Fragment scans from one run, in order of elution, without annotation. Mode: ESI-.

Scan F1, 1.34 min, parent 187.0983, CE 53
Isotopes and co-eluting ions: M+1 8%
| mass/charge | Relative |
| :-: | :-: |
| 125.0987 | 999 |
| 187.0985 | 559 |
| 61.9884 | 337 |
| 97.0667 | 105 |
| 95.0512 | 84 |
| 50.9261 | 66 |

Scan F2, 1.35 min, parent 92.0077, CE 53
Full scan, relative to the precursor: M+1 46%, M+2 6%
| mass/charge | Relative |
| :-: | :-: |
| 65.0147 | 999 |
| 88.0002 | 892 |
| 79.9244 | 861 |
| 74.0508 | 858 |
| 76.0553 | 823 |
| 77.0478 | 799 |
| 59.9016 | 797 |
| 56.0842 | 756 |
| 78.9809 | 756 |
| 69.0260 | 710 |
| 79.9346 | 700 |
| 70.0566 | 692 |
| 51.9634 | 682 |
| 59.9210 | 592 |

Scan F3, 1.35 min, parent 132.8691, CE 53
| mass/charge | Relative |
| :-: | :-: |
| 68.9959 | 999 |
| 132.8692 | 473 |
| 112.9871 | 186 |
| 115.9221 | 66 |

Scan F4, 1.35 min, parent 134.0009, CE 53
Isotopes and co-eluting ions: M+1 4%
| mass/charge | Relative |
| :-: | :-: |
| 90.0104 | 999 |
| 134.0007 | 435 |
| 91.9928 | 240 |
| 61.9532 | 144 |

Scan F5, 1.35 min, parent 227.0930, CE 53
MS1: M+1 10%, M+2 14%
| mass/charge | Relative |
| :-: | :-: |
| 91.9901 | 999 |
| 67.4896 | 733 |
| 53.6719 | 718 |
| 72.4907 | 691 |
| 203.6951 | 681 |
| 56.8571 | 612 |

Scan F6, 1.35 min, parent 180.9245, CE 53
| mass/charge | Relative |
| :-: | :-: |
| 83.0255 | 999 |
| 91.9914 | 136 |
| 180.9243 | 124 |
| 92.9209 | 83 |
| 122.1050 | 78 |

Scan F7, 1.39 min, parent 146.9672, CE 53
| mass/charge | Relative |
| :-: | :-: |
| 61.9883 | 999 |

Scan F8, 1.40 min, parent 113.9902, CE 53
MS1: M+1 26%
| mass/charge | Relative |
| :-: | :-: |
| 68.9958 | 999 |
| 69.9993 | 970 |
| 62.3285 | 189 |
| 84.8711 | 185 |

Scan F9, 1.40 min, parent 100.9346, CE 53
| mass/charge | Relative |
| :-: | :-: |
| 99.9269 | 999 |
| 100.9347 | 111 |
| 100.9279 | 15 |
| 100.9066 | 8 |

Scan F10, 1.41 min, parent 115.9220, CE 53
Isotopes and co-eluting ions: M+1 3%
| mass/charge | Relative |
| :-: | :-: |
| 99.9267 | 999 |
| 115.9222 | 554 |
| 103.8264 | 131 |
| 84.0711 | 124 |
| 93.2207 | 115 |
| 52.1470 | 110 |

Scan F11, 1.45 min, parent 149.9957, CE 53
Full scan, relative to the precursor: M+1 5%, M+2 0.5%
| mass/charge | Relative |
| :-: | :-: |
| 149.9958 | 999 |
| 106.0060 | 430 |
| 100.0169 | 97 |
| 116.0868 | 84 |
| 85.0198 | 81 |
| 86.0929 | 76 |

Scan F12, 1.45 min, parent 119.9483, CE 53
| mass/charge | Relative |
| :-: | :-: |
| 61.9883 | 999 |
| 91.9905 | 118 |
| 68.0210 | 75 |
| 51.0356 | 61 |

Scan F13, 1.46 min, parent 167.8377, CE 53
| mass/charge | Relative |
| :-: | :-: |
| 132.8692 | 999 |
| 167.8381 | 83 |

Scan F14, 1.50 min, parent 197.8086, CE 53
| mass/charge | Relative |
| :-: | :-: |
| 162.8404 | 999 |
| 197.8088 | 347 |
| 160.8438 | 266 |
| 68.9958 | 172 |
| 121.8325 | 80 |
| 61.9883 | 72 |

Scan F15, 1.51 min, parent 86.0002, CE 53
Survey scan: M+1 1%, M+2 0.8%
| mass/charge | Relative |
| :-: | :-: |
| 86.0002 | 999 |
| 84.9832 | 8 |

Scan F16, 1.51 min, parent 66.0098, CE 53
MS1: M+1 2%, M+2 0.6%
| mass/charge | Relative |
| :-: | :-: |
| 66.0098 | 999 |

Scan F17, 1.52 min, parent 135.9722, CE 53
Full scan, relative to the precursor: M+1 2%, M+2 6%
| mass/charge | Relative |
| :-: | :-: |
| 135.9723 | 999 |
| 61.9883 | 330 |
| 100.9269 | 150 |
| 91.9926 | 105 |
| 80.9657 | 86 |
| 65.0145 | 75 |
| 91.0740 | 71 |

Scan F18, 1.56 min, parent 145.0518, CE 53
| mass/charge | Relative |
| :-: | :-: |
| 115.9221 | 999 |
| 99.9268 | 694 |
| 100.9346 | 284 |
| 80.9962 | 89 |
| 116.9298 | 82 |

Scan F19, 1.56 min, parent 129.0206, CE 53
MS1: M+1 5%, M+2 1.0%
| mass/charge | Relative |
| :-: | :-: |
| 85.0300 | 999 |
| 84.9436 | 162 |
| 129.0209 | 143 |
| 99.9268 | 59 |

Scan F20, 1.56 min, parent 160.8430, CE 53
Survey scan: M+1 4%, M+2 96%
| mass/charge | Relative |
| :-: | :-: |
| 160.8431 | 999 |
| 91.9901 | 157 |
| 145.6625 | 128 |
| 128.3914 | 121 |
| 105.6422 | 114 |
| 128.0482 | 104 |
| 68.8612 | 103 |
| 84.3741 | 97 |
| 72.8549 | 96 |
| 60.6045 | 94 |

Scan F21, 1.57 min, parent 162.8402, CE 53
| mass/charge | Relative |
| :-: | :-: |
| 61.9883 | 999 |
| 162.8403 | 319 |
| 118.9944 | 134 |
| 116.9229 | 64 |
| 91.9902 | 62 |

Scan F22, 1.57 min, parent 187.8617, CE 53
| mass/charge | Relative |
| :-: | :-: |
| 61.9883 | 999 |
| 141.8692 | 517 |
| 159.8802 | 371 |
| 187.8634 | 86 |

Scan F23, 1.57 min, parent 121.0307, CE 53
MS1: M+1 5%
| mass/charge | Relative |
| :-: | :-: |
| 121.0311 | 999 |
| 91.9904 | 422 |
| 51.6582 | 345 |
| 100.5676 | 324 |
| 96.4404 | 315 |
| 93.4919 | 306 |
| 61.7281 | 258 |

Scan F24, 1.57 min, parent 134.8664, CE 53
| mass/charge | Relative |
| :-: | :-: |
| 134.8668 | 999 |
| 99.9269 | 492 |
| 119.1166 | 36 |

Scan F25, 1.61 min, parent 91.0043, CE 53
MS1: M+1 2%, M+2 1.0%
| mass/charge | Relative |
| :-: | :-: |
| 70.5691 | 999 |
| 79.7305 | 868 |
| 51.4163 | 802 |
| 64.4462 | 764 |
| 75.9482 | 704 |
| 55.1770 | 670 |

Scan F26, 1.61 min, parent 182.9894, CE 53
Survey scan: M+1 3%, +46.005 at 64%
| mass/charge | Relative |
| :-: | :-: |
| 68.9958 | 999 |
| 112.9871 | 267 |

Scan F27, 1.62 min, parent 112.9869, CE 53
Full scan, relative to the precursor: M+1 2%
| mass/charge | Relative |
| :-: | :-: |
| 68.9958 | 999 |
| 112.9871 | 42 |

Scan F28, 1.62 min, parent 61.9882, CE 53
| mass/charge | Relative |
| :-: | :-: |
| 61.9883 | 999 |

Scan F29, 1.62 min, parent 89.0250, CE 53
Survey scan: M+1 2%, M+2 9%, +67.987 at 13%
| mass/charge | Relative |
| :-: | :-: |
| 89.0251 | 999 |
| 87.2313 | 102 |
| 81.6994 | 98 |
| 82.0783 | 96 |
| 63.6772 | 82 |
| 54.0570 | 67 |

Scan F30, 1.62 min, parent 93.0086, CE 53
| mass/charge | Relative |
| :-: | :-: |
| 93.0103 | 999 |
| 65.0146 | 831 |
| 65.9988 | 476 |
| 64.0069 | 256 |

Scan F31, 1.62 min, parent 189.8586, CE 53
| mass/charge | Relative |
| :-: | :-: |
| 61.9883 | 999 |
| 143.8666 | 430 |
| 161.8769 | 254 |
| 126.1493 | 47 |
| 149.1325 | 42 |

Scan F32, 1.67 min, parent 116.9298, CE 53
| mass/charge | Relative |
| :-: | :-: |
| 99.9268 | 999 |
| 116.9300 | 568 |

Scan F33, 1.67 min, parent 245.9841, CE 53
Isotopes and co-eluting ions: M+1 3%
| mass/charge | Relative |
| :-: | :-: |
| 61.9883 | 999 |

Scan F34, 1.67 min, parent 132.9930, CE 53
| mass/charge | Relative |
| :-: | :-: |
| 68.9958 | 999 |
| 112.9870 | 172 |
| 115.9225 | 129 |
| 91.9916 | 75 |
| 52.9127 | 54 |

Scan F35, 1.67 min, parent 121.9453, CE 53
| mass/charge | Relative |
| :-: | :-: |
| 61.9883 | 999 |
| 91.9893 | 62 |

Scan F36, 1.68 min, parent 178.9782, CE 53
| mass/charge | Relative |
| :-: | :-: |
| 84.9912 | 999 |
| 91.9907 | 113 |
| 101.0437 | 61 |
| 168.1033 | 60 |
| 70.9703 | 55 |
| 60.9209 | 52 |
| 58.0608 | 51 |
| 58.9664 | 49 |

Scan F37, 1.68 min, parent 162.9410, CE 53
| mass/charge | Relative |
| :-: | :-: |
| 61.9884 | 999 |
| 118.9943 | 83 |

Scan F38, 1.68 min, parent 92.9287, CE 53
| mass/charge | Relative |
| :-: | :-: |
| 65.0146 | 999 |
| 92.9288 | 478 |
| 65.9986 | 404 |
| 64.0067 | 268 |

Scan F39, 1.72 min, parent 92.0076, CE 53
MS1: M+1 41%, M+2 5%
| mass/charge | Relative |
| :-: | :-: |
| 68.0416 | 999 |
| 71.6168 | 999 |
| 77.4862 | 976 |
| 88.7607 | 967 |
| 57.0554 | 889 |
| 53.3874 | 847 |

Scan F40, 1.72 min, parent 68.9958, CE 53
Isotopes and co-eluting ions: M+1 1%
| mass/charge | Relative |
| :-: | :-: |
| 69.0096 | 999 |
| 68.9891 | 118 |

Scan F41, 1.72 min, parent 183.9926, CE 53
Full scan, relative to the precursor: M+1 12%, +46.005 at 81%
| mass/charge | Relative |
| :-: | :-: |
| 68.9958 | 999 |
| 69.9992 | 461 |
| 113.9901 | 183 |
| 112.9872 | 77 |
| 91.9907 | 61 |

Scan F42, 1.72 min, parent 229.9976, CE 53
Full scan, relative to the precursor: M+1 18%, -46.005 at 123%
| mass/charge | Relative |
| :-: | :-: |
| 68.9958 | 999 |
| 69.9992 | 299 |
| 112.9875 | 186 |
| 113.9906 | 149 |
| 91.9910 | 66 |
| 183.9936 | 61 |
| 99.9272 | 41 |

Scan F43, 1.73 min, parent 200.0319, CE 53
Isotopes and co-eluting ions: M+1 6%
| mass/charge | Relative |
| :-: | :-: |
| 61.9883 | 999 |
| 93.0469 | 90 |

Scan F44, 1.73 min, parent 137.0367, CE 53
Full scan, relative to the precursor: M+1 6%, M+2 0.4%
| mass/charge | Relative |
| :-: | :-: |
| 94.0500 | 999 |
| 61.9884 | 557 |
| 93.0467 | 296 |
| 90.0312 | 108 |

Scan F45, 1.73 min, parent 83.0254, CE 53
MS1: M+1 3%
| mass/charge | Relative |
| :-: | :-: |
| 83.0256 | 999 |
| 72.4177 | 65 |
| 52.6911 | 55 |
| 52.4293 | 55 |
| 66.3173 | 53 |

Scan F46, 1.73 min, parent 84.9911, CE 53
| mass/charge | Relative |
| :-: | :-: |
| 84.9912 | 999 |
| 73.0805 | 114 |
| 62.3251 | 112 |
| 67.8401 | 97 |
| 71.1615 | 92 |
| 62.7811 | 87 |
| 53.3068 | 86 |
| 55.5519 | 85 |
| 70.8040 | 83 |
| 53.1550 | 82 |

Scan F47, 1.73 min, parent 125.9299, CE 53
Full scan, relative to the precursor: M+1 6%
| mass/charge | Relative |
| :-: | :-: |
| 125.9303 | 999 |
| 65.9985 | 228 |
| 91.9899 | 191 |
| 98.0266 | 161 |
| 62.9855 | 151 |
| 63.0006 | 144 |
| 62.0056 | 135 |

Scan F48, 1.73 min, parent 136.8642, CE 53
| mass/charge | Relative |
| :-: | :-: |
| 93.0467 | 999 |
| 66.0350 | 153 |
| 136.8640 | 77 |

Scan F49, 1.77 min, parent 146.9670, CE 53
| mass/charge | Relative |
| :-: | :-: |
| 61.9883 | 999 |

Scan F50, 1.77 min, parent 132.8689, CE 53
| mass/charge | Relative |
| :-: | :-: |
| 132.8692 | 999 |
| 68.9959 | 699 |
| 112.9870 | 150 |
| 115.9225 | 65 |
| 97.9327 | 36 |
| 90.0987 | 34 |

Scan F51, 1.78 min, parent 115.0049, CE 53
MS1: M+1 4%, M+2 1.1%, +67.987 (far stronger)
| mass/charge | Relative |
| :-: | :-: |
| 71.0140 | 999 |
| 97.9324 | 101 |
| 115.0053 | 92 |
| 68.9959 | 47 |

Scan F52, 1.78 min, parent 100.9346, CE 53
| mass/charge | Relative |
| :-: | :-: |
| 100.9348 | 999 |
| 91.9900 | 141 |
| 65.2094 | 138 |
| 80.6779 | 130 |
| 89.3286 | 123 |
| 62.6051 | 120 |

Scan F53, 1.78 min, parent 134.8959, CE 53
| mass/charge | Relative |
| :-: | :-: |
| 134.8960 | 999 |
| 99.9269 | 911 |
| 91.9905 | 124 |
| 103.8478 | 65 |

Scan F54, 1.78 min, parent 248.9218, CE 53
| mass/charge | Relative |
| :-: | :-: |
| 99.9269 | 999 |
| 61.9885 | 274 |
| 91.9928 | 134 |
| 115.9229 | 125 |
| 91.9879 | 114 |

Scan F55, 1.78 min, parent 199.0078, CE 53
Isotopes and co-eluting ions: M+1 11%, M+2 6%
| mass/charge | Relative |
| :-: | :-: |
| 79.9578 | 999 |
| 199.0078 | 575 |
| 93.0360 | 427 |
| 135.0471 | 413 |
| 61.9885 | 129 |
| 62.0693 | 107 |
| 95.1060 | 106 |
| 108.0240 | 104 |
| 155.9894 | 104 |
| 91.0194 | 98 |
| 152.9197 | 93 |
| 86.1129 | 89 |
| 54.0009 | 79 |

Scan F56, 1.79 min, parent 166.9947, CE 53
| mass/charge | Relative |
| :-: | :-: |
| 68.9958 | 999 |
| 132.8698 | 332 |
| 91.9921 | 260 |
| 110.5071 | 150 |
| 95.2633 | 137 |
| 165.3811 | 124 |
| 161.6715 | 120 |
| 65.7603 | 109 |
| 69.3390 | 108 |
| 50.2129 | 102 |
| 52.5146 | 92 |

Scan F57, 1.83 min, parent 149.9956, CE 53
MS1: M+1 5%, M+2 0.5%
| mass/charge | Relative |
| :-: | :-: |
| 149.9960 | 999 |
| 106.0059 | 546 |
| 63.3549 | 206 |
| 95.7069 | 161 |
| 127.5677 | 152 |
| 97.6054 | 145 |
| 62.0314 | 134 |
| 71.2942 | 132 |
| 78.8133 | 129 |

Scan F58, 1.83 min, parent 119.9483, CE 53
| mass/charge | Relative |
| :-: | :-: |
| 61.9883 | 999 |

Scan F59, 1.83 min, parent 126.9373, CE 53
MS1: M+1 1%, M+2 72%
| mass/charge | Relative |
| :-: | :-: |
| 82.9466 | 999 |
| 91.9888 | 114 |

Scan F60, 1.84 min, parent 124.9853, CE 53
| mass/charge | Relative |
| :-: | :-: |
| 61.9883 | 999 |
| 91.9917 | 77 |
| 72.9400 | 49 |
| 54.9411 | 42 |

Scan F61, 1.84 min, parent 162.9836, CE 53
| mass/charge | Relative |
| :-: | :-: |
| 61.9884 | 999 |
| 91.9910 | 73 |
| 118.9940 | 70 |
| 116.9218 | 60 |
| 65.9986 | 41 |

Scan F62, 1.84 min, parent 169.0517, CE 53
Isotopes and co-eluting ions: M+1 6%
| mass/charge | Relative |
| :-: | :-: |
| 134.8669 | 999 |
| 91.9894 | 438 |
| 74.9130 | 250 |
| 69.9343 | 203 |

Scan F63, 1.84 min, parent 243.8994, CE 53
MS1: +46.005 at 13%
| mass/charge | Relative |
| :-: | :-: |
| 61.9883 | 999 |
| 99.9270 | 283 |
| 91.9917 | 101 |
| 108.6175 | 58 |
| 52.1124 | 51 |
| 203.4382 | 47 |
| 83.6575 | 46 |
| 63.4161 | 46 |
| 65.4228 | 46 |
| 105.7261 | 45 |
| 111.8249 | 45 |
| 134.6140 | 43 |
| 72.7685 | 43 |
| 70.5683 | 42 |

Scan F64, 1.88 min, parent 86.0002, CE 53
| mass/charge | Relative |
| :-: | :-: |
| 86.0002 | 999 |
| 82.9350 | 44 |
| 55.0820 | 40 |

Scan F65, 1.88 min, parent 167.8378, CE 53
| mass/charge | Relative |
| :-: | :-: |
| 132.8692 | 999 |
| 167.8386 | 69 |
| 95.0493 | 65 |
| 142.8727 | 62 |

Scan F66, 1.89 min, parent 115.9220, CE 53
| mass/charge | Relative |
| :-: | :-: |
| 99.9267 | 999 |
| 91.9904 | 353 |
| 115.9225 | 325 |
| 86.9276 | 171 |
| 58.9888 | 152 |
| 54.0130 | 134 |

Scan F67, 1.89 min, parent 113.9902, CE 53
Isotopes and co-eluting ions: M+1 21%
| mass/charge | Relative |
| :-: | :-: |
| 68.9959 | 999 |
| 69.9991 | 765 |
| 54.4777 | 142 |
| 56.5667 | 140 |
| 52.2221 | 134 |
| 53.9585 | 129 |
| 59.2738 | 128 |
| 54.8595 | 122 |

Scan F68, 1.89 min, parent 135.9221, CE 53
| mass/charge | Relative |
| :-: | :-: |
| 61.9884 | 999 |
| 91.9910 | 187 |
| 65.0144 | 87 |
| 74.0716 | 82 |
| 126.0640 | 69 |
| 60.9921 | 60 |

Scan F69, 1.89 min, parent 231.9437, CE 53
| mass/charge | Relative |
| :-: | :-: |
| 61.9883 | 999 |
| 99.9269 | 403 |
| 187.9436 | 72 |
| 69.9060 | 64 |
| 176.9294 | 60 |
| 118.0920 | 57 |
| 50.9663 | 51 |

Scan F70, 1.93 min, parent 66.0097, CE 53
| mass/charge | Relative |
| :-: | :-: |
| 66.0098 | 999 |

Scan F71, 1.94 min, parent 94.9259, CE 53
| mass/charge | Relative |
| :-: | :-: |
| 94.9260 | 999 |
| 86.6963 | 362 |
| 59.1729 | 311 |
| 79.9580 | 304 |
| 60.5825 | 289 |
| 59.0486 | 265 |

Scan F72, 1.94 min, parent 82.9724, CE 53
| mass/charge | Relative |
| :-: | :-: |
| 79.4462 | 999 |
| 67.7167 | 993 |
| 59.1769 | 902 |

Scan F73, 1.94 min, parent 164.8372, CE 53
| mass/charge | Relative |
| :-: | :-: |
| 61.9884 | 999 |
| 164.8381 | 653 |
| 86.3246 | 282 |
| 102.2134 | 265 |
| 120.3188 | 249 |
| 83.8133 | 238 |
| 78.1453 | 236 |
| 51.5910 | 221 |
| 51.2363 | 216 |

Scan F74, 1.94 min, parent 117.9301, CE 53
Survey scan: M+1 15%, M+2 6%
| mass/charge | Relative |
| :-: | :-: |
| 100.9271 | 999 |
| 117.9303 | 520 |
| 66.0099 | 96 |
| 74.0332 | 73 |
| 106.0370 | 71 |
| 91.0586 | 67 |

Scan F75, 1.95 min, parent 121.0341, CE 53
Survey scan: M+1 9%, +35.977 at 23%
| mass/charge | Relative |
| :-: | :-: |
| 76.0399 | 999 |
| 91.9910 | 751 |
| 61.9882 | 417 |
| 65.9987 | 374 |

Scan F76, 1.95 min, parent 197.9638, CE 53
| mass/charge | Relative |
| :-: | :-: |
| 61.9883 | 999 |
| 68.9956 | 411 |
| 162.8403 | 303 |
| 91.9917 | 129 |
| 160.8434 | 95 |
| 103.9665 | 78 |

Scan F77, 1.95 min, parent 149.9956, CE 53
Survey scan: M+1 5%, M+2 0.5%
| mass/charge | Relative |
| :-: | :-: |
| 71.4561 | 999 |
| 73.3174 | 856 |
| 53.3064 | 845 |
| 53.0907 | 760 |

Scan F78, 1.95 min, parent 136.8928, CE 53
| mass/charge | Relative |
| :-: | :-: |
| 136.8932 | 999 |
| 99.9268 | 651 |
| 93.0468 | 333 |
| 65.9985 | 331 |
| 93.0353 | 277 |
| 85.9974 | 276 |
| 79.9580 | 246 |
| 130.0467 | 217 |

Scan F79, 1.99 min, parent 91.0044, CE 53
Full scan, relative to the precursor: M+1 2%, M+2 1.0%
| mass/charge | Relative |
| :-: | :-: |
| 66.5982 | 999 |
| 64.5618 | 922 |
| 88.7438 | 879 |
| 58.4078 | 833 |
| 66.6670 | 728 |

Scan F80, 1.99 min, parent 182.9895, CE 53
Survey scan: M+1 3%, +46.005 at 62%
| mass/charge | Relative |
| :-: | :-: |
| 68.9959 | 999 |
| 112.9871 | 261 |

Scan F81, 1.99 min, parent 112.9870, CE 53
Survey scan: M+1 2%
| mass/charge | Relative |
| :-: | :-: |
| 68.9958 | 999 |
| 112.9871 | 40 |

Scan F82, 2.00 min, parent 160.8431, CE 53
| mass/charge | Relative |
| :-: | :-: |
| 160.8433 | 999 |
| 116.9296 | 139 |
| 153.1954 | 113 |
| 91.9930 | 100 |

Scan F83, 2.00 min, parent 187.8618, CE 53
| mass/charge | Relative |
| :-: | :-: |
| 61.9884 | 999 |
| 141.8693 | 545 |
| 159.8800 | 404 |
| 187.8610 | 73 |
| 91.9921 | 50 |

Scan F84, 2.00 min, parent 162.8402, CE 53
| mass/charge | Relative |
| :-: | :-: |
| 61.9884 | 999 |
| 162.8401 | 448 |
| 118.9937 | 64 |

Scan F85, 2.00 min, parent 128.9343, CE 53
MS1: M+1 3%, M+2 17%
| mass/charge | Relative |
| :-: | :-: |
| 84.9435 | 999 |
| 99.9268 | 387 |
| 91.9893 | 151 |
| 60.0776 | 86 |

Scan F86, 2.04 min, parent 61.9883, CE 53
| mass/charge | Relative |
| :-: | :-: |
| 61.9883 | 999 |

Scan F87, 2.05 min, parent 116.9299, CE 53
| mass/charge | Relative |
| :-: | :-: |
| 99.9268 | 999 |
| 116.9300 | 529 |

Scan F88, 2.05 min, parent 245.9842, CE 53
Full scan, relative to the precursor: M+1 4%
| mass/charge | Relative |
| :-: | :-: |
| 61.9884 | 999 |

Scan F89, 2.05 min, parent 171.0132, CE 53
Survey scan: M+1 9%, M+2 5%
| mass/charge | Relative |
| :-: | :-: |
| 79.9577 | 999 |
| 171.0134 | 424 |
| 107.0517 | 152 |
| 136.8638 | 46 |

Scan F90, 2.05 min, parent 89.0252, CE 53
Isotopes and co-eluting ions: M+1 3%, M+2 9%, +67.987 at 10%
| mass/charge | Relative |
| :-: | :-: |
| 89.0251 | 999 |
| 69.9862 | 97 |
| 86.6926 | 88 |
| 54.2238 | 73 |

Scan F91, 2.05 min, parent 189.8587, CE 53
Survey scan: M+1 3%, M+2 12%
| mass/charge | Relative |
| :-: | :-: |
| 61.9884 | 999 |
| 143.8665 | 394 |
| 161.8772 | 270 |
| 189.8600 | 58 |

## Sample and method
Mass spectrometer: Thermo Q Exactive Orbitrap
This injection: run type: blank
Dataset: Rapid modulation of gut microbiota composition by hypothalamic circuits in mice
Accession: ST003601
